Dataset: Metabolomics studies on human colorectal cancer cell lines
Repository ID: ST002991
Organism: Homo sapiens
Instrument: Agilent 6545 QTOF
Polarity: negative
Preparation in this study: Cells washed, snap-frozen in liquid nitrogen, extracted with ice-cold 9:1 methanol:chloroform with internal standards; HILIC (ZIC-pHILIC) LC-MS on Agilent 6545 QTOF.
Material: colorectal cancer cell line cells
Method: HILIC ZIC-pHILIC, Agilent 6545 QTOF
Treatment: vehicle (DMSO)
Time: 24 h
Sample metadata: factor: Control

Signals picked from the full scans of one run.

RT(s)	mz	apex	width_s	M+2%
125	139.004	6.0e3	5	-
125	611.418	5.9e3	5	-
125	147.009	4.2e3	13	-
126	707.599	1.0e4	5	-
126	507.588	1.0e4	3	-
126	138.033	9.8e3	7	-
126	451.101	9.8e3	11	-
126	687.123	9.5e3	8	-
126	303.544	9.5e3	5	-
126	852.179	9.5e3	7	-
126	669.113	8.7e3	7	-
126	233.039	8.7e3	12	-
126	345.086	7.6e3	6	-
126	670.103	7.4e3	10	-
126	725.612	7.3e3	4	-
126	298.056	7.2e3	5	-
126	688.115	7.1e3	7	-
126	808.143	7.1e3	3	-
126	199.088	6.9e3	5	-
126	121.029	6.8e3	10	-
126	1034.146	6.8e3	5	-
126	721.160	6.5e3	7	-
126	189.047	6.2e3	11	-
126	304.043	6.2e3	10	-
126	346.119	6.1e3	6	-
126	165.036	5.9e3	14	-
126	539.093	5.8e3	6	-
126	303.113	5.7e3	9	-
126	206.026	5.6e3	5	-
126	449.062	5.6e3	10	-
126	281.056	5.4e3	5	-
126	651.102	5.2e3	7	-
126	834.168	5.1e3	6	-
126	335.044	5.0e3	10	-
126	86.024	4.9e3	5	-
126	606.077	4.5e3	5	-
126	300.053	4.2e3	7	-
126	158.009	4.1e3	13	-
126	744.117	3.9e3	7	-
126	1007.001	3.7e3	25	-
126	293.176	3.6e3	37	-
126	403.089	3.5e3	3	-
126	272.545	3.5e3	5	-
126	124.988	3.5e3	14	-
126	281.549	3.4e3	5	-
126	503.577	2.8e3	5	-
126	260.053	2.3e3	4	-
127	251.032	1.0e4	14	-
127	208.025	9.7e3	15	-
127	164.051	7.7e3	16	-
127	165.018	7.2e3	12	-
127	317.028	6.8e3	7	-
127	212.071	3.5e3	9	-
127	563.092	3.1e3	3	-
127	163.051	2.6e3	8	-
127	325.538	7.2e3	8	-
127	268.029	5.0e3	18	-
127	484.075	3.4e3	9	-
127	471.750	3.1e3	4	-
127	343.029	2.1e3	4	-
128	96.009	2.6e3	16	-
128	88.988	2.5e3	20	-
128	590.087	2.1e3	7	-
129	294.986	4.1e3	6	-
129	554.078	3.1e3	7	-
129	241.003	3.1e3	5	-
129	164.001	2.3e3	5	-
129	535.576	2.3e3	5	-
129	606.088	2.2e3	6	-
129	118.016	2.1e3	7	-
129	180.030	2.1e3	7	-
129	394.997	3.6e3	11	-
129	444.997	3.5e3	5	-
129	548.088	3.3e3	9	-
129	240.999	3.1e3	6	-
129	181.009	3.0e3	5	-
129	112.015	2.9e3	64	-
129	416.578	2.3e3	8	-
129	273.038	2.2e3	4	-
130	483.732	4.4e3	7	-
130	467.072	3.7e3	7	-
130	281.001	2.9e3	8	-
130	603.986	2.6e3	5	-
131	268.009	9.6e3	16	-
132	360.036	3.3e3	11	-
133	507.587	3.3e3	5	-
133	594.988	2.4e3	10	-
134	225.021	4.0e3	5	-
134	94.005	2.7e3	23	-
134	298.055	2.5e3	4	-
135	599.185	2.3e3	9	-
135	425.585	2.1e3	9	-
136	247.457	3.9e3	9	-
136	294.542	2.3e3	5	-
137	231.004	3.8e3	16	-
137	444.995	3.5e3	11	-
138	471.966	4.3e3	17	-
138	562.900	3.2e3	4	-
139	352.098	3.5e3	14	-
143	247.460	3.9e3	4	-
143	250.977	2.9e3	6	-
143	325.205	2.7e3	18	-
144	560.899	6.9e3	26	-
144	209.008	2.6e3	9	-
145	694.982	2.3e3	7	-
145	347.125	2.8e3	18	-
146	163.988	4.2e3	51	-
146	164.003	2.4e3	38	-
146	331.001	2.4e3	21	-
147	217.000	2.4e3	9	-
151	250.976	3.1e3	38	-
151	209.010	2.6e3	3	-
152	141.924	2.6e3	62	-
152	352.098	4.8e3	5	-
152	165.000	4.1e3	37	-
152	325.204	3.3e3	6	-
155	634.103	2.6e3	5	-
156	175.020	3.3e3	37	-
156	471.966	4.4e3	9	-
156	135.985	3.0e3	64	-
157	394.998	3.6e3	7	-
158	295.003	2.4e3	53	-
159	444.996	3.3e3	8	-
159	209.007	2.4e3	6	-
159	251.050	2.1e3	7	-
160	217.997	7.1e3	45	-
160	122.967	4.2e3	47	-
160	132.923	2.7e3	56	-
160	217.000	2.1e3	26	-
161	86.011	9.8e3	64	-
162	251.001	2.1e3	13	-
162	174.024	3.1e3	41	-
162	94.005	2.3e3	21	-
162	220.936	2.2e3	17	-
163	105.017	3.4e3	47	-
164	498.952	6.3e3	46	-
164	111.001	2.8e3	41	-
165	416.111	4.6e3	14	-
166	131.028	6.0e3	47	-
166	166.054	4.0e3	55	-
166	164.984	8.6e3	50	-
166	471.966	4.2e3	20	-
166	807.991	3.1e3	72	-
167	130.017	9.8e3	46	-
168	120.053	6.3e3	9	-
168	166.070	2.4e3	54	-
168	339.221	2.2e3	11	-
169	218.993	9.5e3	45	-
170	207.994	3.2e3	49	-
170	498.978	3.1e3	20	-
170	129.021	3.1e3	47	-
170	296.971	2.2e3	16	-
170	471.942	8.1e3	55	-
170	198.954	2.2e3	41	-
171	218.015	3.9e3	45	-
171	331.001	2.3e3	8	-
172	219.011	4.9e3	43	-
172	544.992	2.7e3	15	-
172	494.995	2.6e3	5	-
172	204.913	2.2e3	27	-
172	130.031	5.1e3	45	-
174	560.900	6.5e3	20	-
174	603.987	3.0e3	15	-
174	122.981	2.7e3	38	-
174	188.939	2.4e3	41	-
174	138.941	2.1e3	32	-
175	352.076	1.0e4	48	-
175	115.921	2.5e3	55	-
175	469.944	2.8e3	67	-
176	562.873	6.5e3	72	-
176	444.996	3.1e3	9	-
178	87.018	5.1e3	43	-
178	247.458	4.2e3	16	-
178	828.990	2.9e3	66	-
178	111.001	2.6e3	28	-
179	87.007	8.9e3	47	-
179	251.030	3.0e3	6	-
179	938.004	3.4e3	69	-
179	353.079	3.0e3	52	-
180	352.097	5.1e3	7	-
180	208.991	4.8e3	53	-
180	126.919	3.2e3	54	-
181	331.000	2.3e3	3	-
181	235.025	2.4e3	14	-
182	418.099	1.0e4	9	-
182	128.021	9.7e3	51	-
182	126.905	6.7e3	55	-
182	135.971	5.5e3	61	-
182	128.035	4.8e3	52	-
182	373.104	4.1e3	11	-
182	188.035	2.5e3	61	-
183	374.086	2.7e3	17	-
183	433.091	2.2e3	11	-
183	94.005	2.5e3	9	-
184	238.146	2.5e3	8	-
184	330.096	2.4e3	10	-
185	860.572	4.8e3	3	-
185	843.590	5.2e3	5	-
185	223.188	2.4e3	17	-
186	893.593	2.7e3	4	-
